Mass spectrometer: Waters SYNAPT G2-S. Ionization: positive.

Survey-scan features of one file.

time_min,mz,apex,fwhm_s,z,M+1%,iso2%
2.74,243.135,6.3e2,31,-,-,-
2.74,292.128,6.2e2,7,-,-,-
2.74,416.262,6.0e2,29,-,-,-
2.74,305.150,5.2e2,8,-,-,-
2.74,293.151,4.5e2,10,-,-,-
2.74,142.087,4.2e2,9,-,-,-
2.76,331.132,1.6e3,8,-,-,-
2.76,315.137,1.1e3,8,-,-,-
2.76,223.169,1.1e3,12,-,-,-
2.76,198.112,1.0e3,21,-,-,-
2.76,254.139,8.5e2,13,-,-,-
2.76,171.076,8.2e2,8,-,-,-
2.76,184.028,7.7e2,9,-,-,-
2.76,128.050,7.4e2,8,-,-,-
2.76,188.103,6.4e2,13,-,-,-
2.76,205.158,6.1e2,12,-,-,-
2.76,271.129,5.9e2,12,-,-,-
2.76,125.096,5.5e2,24,-,-,-
2.76,183.113,4.8e2,11,-,-,-
2.76,327.163,4.7e2,7,-,-,-
2.76,385.205,4.3e2,7,-,-,-
2.76,235.144,4.2e2,29,-,-,-
2.76,326.145,4.1e2,12,-,-,-
2.77,419.132,2.1e3,7,1,27,-
2.77,274.107,1.7e3,6,-,-,-
2.77,202.107,1.2e3,13,-,-,-
2.77,441.115,1.1e3,8,-,-,-
2.77,238.151,9.3e2,7,-,-,-
2.77,309.109,9.1e2,7,-,-,-
2.77,227.139,8.6e2,16,-,-,-
2.77,218.093,7.8e2,9,-,-,-
2.77,224.090,7.5e2,16,-,-,-
2.77,270.092,6.8e2,7,-,-,-
2.77,333.146,6.6e2,12,-,-,-
2.77,228.071,4.8e2,6,-,-,-
2.77,293.148,4.5e2,14,-,-,-
2.77,153.055,4.5e2,30,-,-,-
2.77,373.148,4.3e2,23,-,-,-
2.77,255.102,4.3e2,12,-,-,-
2.79,308.104,2.0e3,7,-,-,-
2.79,133.065,1.1e3,8,-,-,-
2.79,267.101,1.1e3,11,-,-,-
2.79,457.088,1.1e3,7,-,-,-
2.79,208.098,9.9e2,20,-,-,-
2.79,365.102,7.0e2,7,-,-,-
2.79,108.047,6.3e2,13,-,-,-
2.79,339.121,5.7e2,7,-,-,-
2.79,197.092,5.6e2,15,-,-,-
2.79,165.055,5.1e2,11,-,-,-
2.79,340.174,5.1e2,12,-,-,-
2.79,174.103,5.0e2,11,-,-,-
2.79,285.110,4.6e2,7,-,-,-
2.81,519.112,2.2e3,6,-,-,-
2.81,285.114,7.8e2,8,-,-,-
2.81,150.055,6.5e2,22,-,-,-
2.81,340.180,5.7e2,7,-,-,-
2.81,272.110,4.9e2,8,-,-,-
2.81,303.134,4.9e2,11,-,-,-
2.83,207.113,2.2e3,14,1,22,-
2.83,449.106,1.4e3,8,-,-,-
2.83,168.102,1.0e3,23,-,-,-
2.83,258.116,9.5e2,8,-,-,-
2.83,191.143,9.1e2,16,-,-,-
2.83,303.138,7.5e2,11,-,-,-
2.83,235.133,6.6e2,22,-,-,-
2.83,684.202,6.4e2,26,1,64,-
2.83,426.174,5.6e2,7,-,-,-
2.83,254.102,5.6e2,18,-,-,-
2.83,175.111,5.4e2,13,-,-,-
2.83,286.147,5.2e2,11,-,-,-
2.83,190.087,4.6e2,27,-,-,-
2.83,247.109,4.1e2,25,-,-,-
2.84,181.097,1.9e3,17,-,-,-
2.84,284.331,1.3e3,40,-,-,-
2.84,196.097,1.3e3,27,-,-,-
2.84,275.091,8.9e2,9,-,-,-
2.84,147.080,4.6e2,19,-,-,-
2.84,266.163,4.5e2,16,-,-,-
2.84,240.135,4.1e2,8,-,-,-
2.86,220.062,1.1e3,7,-,-,-
2.86,285.123,9.9e2,8,-,-,-
2.86,265.153,9.9e2,21,-,-,-
2.86,182.081,9.5e2,24,-,-,-
2.86,267.135,9.5e2,7,-,-,-
2.86,253.154,7.9e2,20,-,-,-
2.86,176.037,7.7e2,6,-,-,-
2.86,230.102,7.1e2,25,-,-,-
2.86,338.171,6.9e2,12,-,-,-
2.86,458.471,6.3e2,40,-,-,-
2.86,265.116,5.6e2,21,-,-,-
2.86,241.118,5.5e2,28,-,-,-
2.86,173.081,5.2e2,25,-,-,-
2.86,832.239,4.6e2,23,-,-,-
2.86,211.144,4.6e2,38,-,-,-
2.86,428.137,4.4e2,6,-,-,-
2.86,178.123,4.4e2,30,-,-,-
2.86,327.202,4.3e2,9,-,-,-
2.88,147.044,2.2e3,16,-,-,-
2.88,310.165,2.1e3,24,-,-,-
2.88,244.117,1.3e3,11,-,-,-
2.88,247.074,1.2e3,19,-,-,-
2.88,205.097,1.1e3,15,-,-,-
2.88,210.103,9.6e2,5,-,-,-
2.88,121.065,8.6e2,25,-,-,-
2.88,250.144,8.6e2,17,-,-,-
2.88,327.166,8.5e2,13,-,-,-
2.88,553.292,6.5e2,24,1,44,-
2.88,423.196,6.3e2,25,-,-,-
2.88,242.101,5.6e2,15,-,-,-
2.88,759.220,5.2e2,72,-,-,-
2.88,254.149,4.8e2,11,-,-,-
2.88,181.134,4.7e2,23,-,-,-
2.88,287.196,4.6e2,21,-,-,-
2.88,168.065,4.6e2,19,-,-,-
2.88,278.148,4.5e2,8,-,-,-
2.88,486.503,4.3e2,40,-,-,-
2.88,342.189,4.1e2,21,-,-,-
2.88,252.122,4.1e2,19,-,-,-
2.89,305.303,1.4e3,32,-,-,-
2.89,296.160,1.1e3,9,-,-,-
2.89,283.165,9.0e2,13,-,-,-
2.89,119.049,7.8e2,10,-,-,-
2.89,313.119,7.6e2,7,-,-,-
2.89,514.534,7.6e2,35,-,-,-
2.89,306.132,6.1e2,23,-,-,-
2.89,193.133,6.0e2,19,-,-,-
2.89,282.181,5.5e2,8,-,-,-
2.89,271.165,5.3e2,24,-,-,-
2.89,186.076,5.2e2,21,-,-,-
2.89,363.161,4.7e2,15,-,-,-
2.89,205.083,4.5e2,18,-,-,-
2.89,231.135,4.4e2,14,-,-,-
2.91,195.112,1.3e3,27,-,-,-
2.91,302.196,1.1e3,33,-,-,-
2.91,259.167,1.0e3,12,-,-,-
2.91,226.107,9.7e2,8,-,-,-
2.91,211.108,9.1e2,24,-,-,-
2.91,239.163,7.6e2,7,-,-,-
2.91,189.125,7.2e2,11,-,-,-
2.91,319.134,7.0e2,14,-,-,-
2.91,201.125,5.6e2,28,-,-,-
2.91,212.103,5.2e2,7,-,-,-
2.91,240.268,5.0e2,34,-,-,-
2.91,128.082,4.9e2,9,-,-,-
2.91,238.069,4.9e2,27,-,-,-
2.91,257.112,4.6e2,19,-,-,-
2.91,246.131,4.6e2,8,-,-,-
2.93,268.117,2.3e3,16,1,24,-
2.93,269.149,2.2e3,10,-,-,-
2.93,154.123,2.1e3,14,1,15,-
2.93,259.164,1.8e3,7,-,-,-
2.93,267.140,1.5e3,14,-,-,-
2.93,225.123,1.4e3,21,-,-,-
2.93,281.148,1.3e3,14,-,-,-
2.93,282.144,1.3e3,18,-,-,-
2.93,241.155,9.1e2,9,-,-,-
2.93,246.170,8.9e2,14,-,-,-
2.93,263.084,8.5e2,35,-,-,-
2.93,259.074,7.0e2,21,-,-,-
2.93,226.180,7.0e2,23,-,-,-
2.93,330.227,6.5e2,17,-,-,-
2.93,268.165,6.1e2,10,-,-,-
2.93,222.075,5.8e2,22,-,-,-
2.93,282.096,5.2e2,14,-,-,-
2.93,227.103,4.9e2,25,-,-,-
2.95,256.154,1.9e3,10,-,-,-
2.95,193.098,1.3e3,18,-,-,-
2.95,238.145,1.2e3,15,-,-,-
2.95,311.167,1.1e3,21,-,-,-
2.95,328.172,9.6e2,7,-,-,-
2.95,240.123,9.5e2,29,-,-,-
2.95,242.138,8.6e2,25,-,-,-
2.95,322.176,7.7e2,7,-,-,-
2.95,223.144,7.6e2,15,-,-,-
2.95,223.107,6.1e2,13,-,-,-
2.95,223.132,5.5e2,10,-,-,-
2.95,294.143,5.3e2,17,-,-,-
2.95,179.117,5.2e2,13,-,-,-
2.95,142.034,4.6e2,15,-,-,-
2.95,833.239,4.5e2,28,-,-,-
2.95,167.106,4.5e2,24,-,-,-
2.95,297.180,4.4e2,29,-,-,-
2.95,296.197,4.4e2,19,-,-,-
2.96,224.128,1.6e3,27,-,-,-
2.96,266.151,1.3e3,20,-,-,-
2.96,252.135,1.1e3,11,-,-,-
2.96,245.150,8.4e2,13,-,-,-
2.96,758.219,6.5e2,16,-,-,-
2.96,268.155,6.3e2,22,-,-,-
2.96,228.123,4.2e2,18,-,-,-
2.99,229.154,1.5e3,32,-,-,-
2.99,319.176,7.7e2,16,-,-,-
2.99,178.086,7.5e2,26,-,-,-
2.99,283.129,5.7e2,18,-,-,-
2.99,326.144,5.5e2,12,-,-,-
3.01,182.067,1.9e3,20,-,-,-
3.01,190.050,1.2e3,16,-,-,-
3.01,305.159,9.9e2,19,-,-,-
3.01,225.160,9.0e2,18,-,-,-
3.01,154.072,7.2e2,20,-,-,-
3.01,491.117,6.3e2,9,-,-,-
3.01,324.201,4.7e2,15,-,-,-
3.01,760.217,4.3e2,42,-,-,-
3.01,249.123,4.3e2,13,-,-,-
3.03,146.117,1.4e3,10,-,-,-
3.03,187.108,6.6e2,11,-,-,-
3.03,189.052,6.4e2,15,-,-,-
3.03,183.076,5.8e2,20,-,-,-
3.04,151.039,1.6e3,10,-,-,-
3.04,197.117,1.2e3,11,-,-,-
3.04,124.025,1.1e3,39,-,-,-
3.04,244.099,8.4e2,21,-,-,-
3.04,292.165,7.8e2,13,-,-,-
3.04,434.237,7.1e2,6,-,-,-
3.04,439.194,6.5e2,9,-,-,-
3.04,143.030,4.9e2,30,-,-,-
3.04,287.091,4.6e2,6,-,-,-
3.06,194.103,1.7e3,19,-,-,-
3.06,132.044,1.5e3,15,1,17,-
3.06,310.212,1.3e3,19,-,-,-
3.06,233.092,5.4e2,17,-,-,-
3.06,197.059,5.0e2,10,-,-,-
3.08,182.117,1.9e3,28,-,-,-
3.08,290.149,1.4e3,23,-,-,-
3.08,167.082,1.3e3,21,-,-,-
3.08,199.063,1.3e3,19,-,-,-
3.08,180.066,4.3e2,40,-,-,-
3.10,162.055,8.3e2,11,-,-,-
3.10,267.134,8.1e2,12,-,-,-
3.10,234.134,6.4e2,8,-,-,-
3.10,462.110,5.6e2,20,-,-,-
3.10,167.045,4.9e2,15,-,-,-
3.10,299.158,4.1e2,14,-,-,-
3.11,140.107,1.3e3,26,-,-,-
3.11,158.458,4.8e2,8,-,-,-
3.11,151.050,4.6e2,15,-,-,-
3.11,245.112,4.1e2,10,-,-,-
3.13,343.149,8.4e2,8,-,-,-
3.13,163.039,7.9e2,8,-,-,-
3.13,125.035,6.2e2,16,-,-,-
3.13,343.043,5.8e2,15,-,-,-
3.13,149.071,5.4e2,9,-,-,-
3.15,267.058,1.2e3,14,-,-,-
3.15,160.097,5.7e2,20,-,-,-
3.15,128.107,5.6e2,24,-,-,-
3.15,513.185,5.4e2,7,-,-,-
3.16,285.144,2.2e3,11,1,20,-
3.16,256.104,2.1e3,18,1,25,-
3.16,165.066,1.8e3,13,-,-,-
3.16,285.122,1.2e3,14,-,-,-
3.16,213.087,1.0e3,18,-,-,-
3.16,235.066,7.4e2,12,-,-,-
3.16,158.170,6.7e2,10,-,-,-
3.16,158.409,5.6e2,14,-,-,-
3.16,193.100,5.0e2,15,-,-,-
3.16,251.043,4.9e2,17,-,-,-
3.16,507.112,4.7e2,7,-,-,-
3.18,155.045,1.1e3,13,-,-,-
3.18,179.045,9.8e2,14,-,-,-
3.18,158.399,6.0e2,8,-,-,-
3.18,259.093,5.4e2,16,-,-,-
3.18,158.470,5.4e2,8,-,-,-
3.18,167.118,4.9e2,15,-,-,-
3.18,213.184,4.9e2,13,-,-,-
3.20,191.045,1.7e3,14,-,-,-
3.20,302.149,1.1e3,10,-,-,-
3.20,167.070,9.8e2,14,-,-,-
3.20,177.054,9.4e2,15,-,-,-
3.20,411.197,8.5e2,7,-,-,-
3.20,290.155,6.9e2,7,-,-,-
3.20,158.444,6.6e2,7,-,-,-
3.20,112.076,6.4e2,13,-,-,-
3.20,195.174,6.1e2,6,-,-,-
3.20,158.475,4.6e2,10,-,-,-
3.20,295.077,4.2e2,14,-,-,-
3.20,245.077,4.1e2,12,-,-,-
3.22,327.067,6.8e2,13,-,-,-
3.22,158.419,5.7e2,11,-,-,-
3.22,197.081,4.7e2,6,-,-,-
3.22,158.461,4.2e2,11,-,-,-
3.22,261.123,4.1e2,7,-,-,-
3.23,196.073,1.5e3,16,-,-,-
3.23,341.180,1.1e3,7,-,-,-
3.23,319.135,9.9e2,8,-,-,-
3.23,379.135,6.6e2,11,-,-,-
3.23,423.161,5.6e2,7,-,-,-
3.23,399.126,5.4e2,8,-,-,-
3.23,335.111,5.2e2,12,-,-,-
3.26,158.432,5.6e2,11,-,-,-
3.26,158.403,4.9e2,8,-,-,-
3.28,154.061,7.2e2,9,-,-,-
3.28,103.055,5.8e2,10,-,-,-
3.28,181.103,5.5e2,19,-,-,-
3.28,184.063,4.6e2,11,-,-,-
3.30,294.057,1.3e3,10,-,-,-
3.30,256.086,5.0e2,11,-,-,-
3.30,168.102,4.1e2,17,-,-,-
3.31,299.054,2.0e3,11,1,17,-
3.31,245.092,1.9e3,7,1,26,-
3.31,266.149,1.5e3,8,-,-,-
3.31,217.097,1.1e3,14,-,-,-
3.31,294.206,8.7e2,5,-,-,-
3.31,268.165,5.6e2,6,-,-,-
3.31,279.093,4.6e2,18,-,-,-
3.31,125.107,4.5e2,5,-,-,-
3.33,221.092,2.1e3,6,1,16,-
3.33,503.117,2.0e3,5,1,30,-
3.33,175.087,1.8e3,7,-,-,-
3.33,179.118,1.0e3,9,-,-,-
3.33,158.060,9.3e2,7,-,-,-
3.33,445.074,8.6e2,6,-,-,-
3.33,244.079,7.4e2,12,-,-,-
3.35,238.093,1.4e3,8,-,-,-
3.35,182.058,1.3e3,10,-,-,-
3.35,206.118,8.9e2,6,-,-,-
3.35,188.092,8.3e2,8,-,-,-
3.35,114.066,7.6e2,31,-,-,-
3.35,226.092,5.2e2,7,-,-,-
3.35,144.346,4.9e2,7,-,-,-
3.36,138.055,1.7e3,18,1,17,-
3.36,242.070,7.4e2,7,-,-,-
3.36,206.102,6.8e2,18,-,-,-
3.38,332.133,1.4e3,8,-,-,-
3.38,256.048,1.4e3,8,-,-,-
3.38,244.154,1.3e3,6,-,-,-
3.38,186.076,1.2e3,12,-,-,-
3.38,169.122,7.1e2,7,-,-,-
3.40,128.071,1.0e3,21,-,-,-
3.40,144.368,8.3e2,9,-,-,-
3.40,283.165,6.3e2,8,-,-,-
3.40,505.094,6.2e2,6,-,-,-
3.40,144.119,5.8e2,5,-,-,-
3.40,270.052,4.7e2,5,-,-,-
3.42,140.070,1.1e3,9,-,-,-
3.42,144.066,1.1e3,18,-,-,-
3.42,198.075,1.1e3,5,-,-,-
3.42,199.075,1.1e3,6,-,-,-
3.42,184.108,9.7e2,5,-,-,-
3.42,162.022,9.6e2,11,-,-,-
3.42,215.048,6.7e2,7,-,-,-
3.42,189.089,5.9e2,10,-,-,-
3.42,226.118,5.7e2,6,-,-,-
3.42,159.081,5.2e2,12,-,-,-
3.42,297.157,4.8e2,7,-,-,-
3.42,197.060,4.3e2,9,-,-,-
3.43,380.133,2.1e3,5,-,-,-
3.43,527.047,1.6e3,6,-,-,-
3.43,154.086,1.5e3,13,-,-,-
3.43,118.065,1.4e3,13,-,-,-
3.43,134.060,1.4e3,7,-,-,-
3.43,136.040,1.0e3,8,-,-,-
3.43,142.087,1.0e3,6,-,-,-
3.43,376.091,9.7e2,5,-,-,-
3.43,179.070,9.5e2,6,-,-,-
3.43,227.070,9.4e2,6,-,-,-
3.43,209.153,8.4e2,7,-,-,-
3.43,174.113,8.1e2,10,-,-,-
3.43,144.045,8.0e2,9,-,-,-
3.43,191.143,7.9e2,7,-,-,-
3.43,237.054,7.8e2,5,-,-,-
3.43,272.124,7.7e2,6,-,-,-
3.43,203.121,7.3e2,21,-,-,-
3.43,273.181,6.1e2,6,-,-,-
3.43,137.096,6.1e2,9,-,-,-
3.43,213.111,5.7e2,9,-,-,-
3.43,239.139,5.4e2,9,-,-,-
3.43,233.154,4.9e2,19,-,-,-
3.43,275.090,4.8e2,9,-,-,-
3.43,155.071,4.8e2,10,-,-,-
3.43,131.050,4.1e2,7,-,-,-
3.45,132.066,1.8e3,9,-,-,-
3.45,107.049,1.7e3,7,-,-,-
3.45,242.011,1.7e3,9,-,-,-
3.45,209.117,1.5e3,10,-,-,-
3.45,254.149,1.5e3,5,-,-,-
3.45,207.138,1.5e3,6,-,-,-
3.45,297.145,1.5e3,10,-,-,-
3.45,149.097,1.4e3,8,-,-,-
3.45,452.154,1.3e3,8,-,-,-
3.45,265.119,1.3e3,4,-,-,-
3.45,364.138,1.1e3,8,-,-,-
3.45,130.050,1.1e3,8,-,-,-
3.45,116.034,1.0e3,6,-,-,-
3.45,215.139,1.0e3,7,-,-,-
3.45,178.087,9.6e2,6,-,-,-
3.45,152.070,9.6e2,8,-,-,-
3.45,194.067,8.9e2,6,-,-,-
3.45,219.136,8.6e2,9,-,-,-
3.45,136.076,8.4e2,8,-,-,-
3.45,225.148,8.0e2,6,-,-,-
3.45,171.114,7.7e2,8,-,-,-
3.45,247.108,7.4e2,7,-,-,-
3.45,259.097,7.4e2,10,-,-,-
3.45,236.091,7.3e2,10,-,-,-
3.45,137.024,7.1e2,5,-,-,-
3.45,166.052,7.1e2,8,-,-,-
3.45,163.075,7.0e2,8,-,-,-
3.45,130.086,6.8e2,9,-,-,-
3.45,192.102,6.8e2,7,-,-,-
3.45,255.132,6.7e2,9,-,-,-
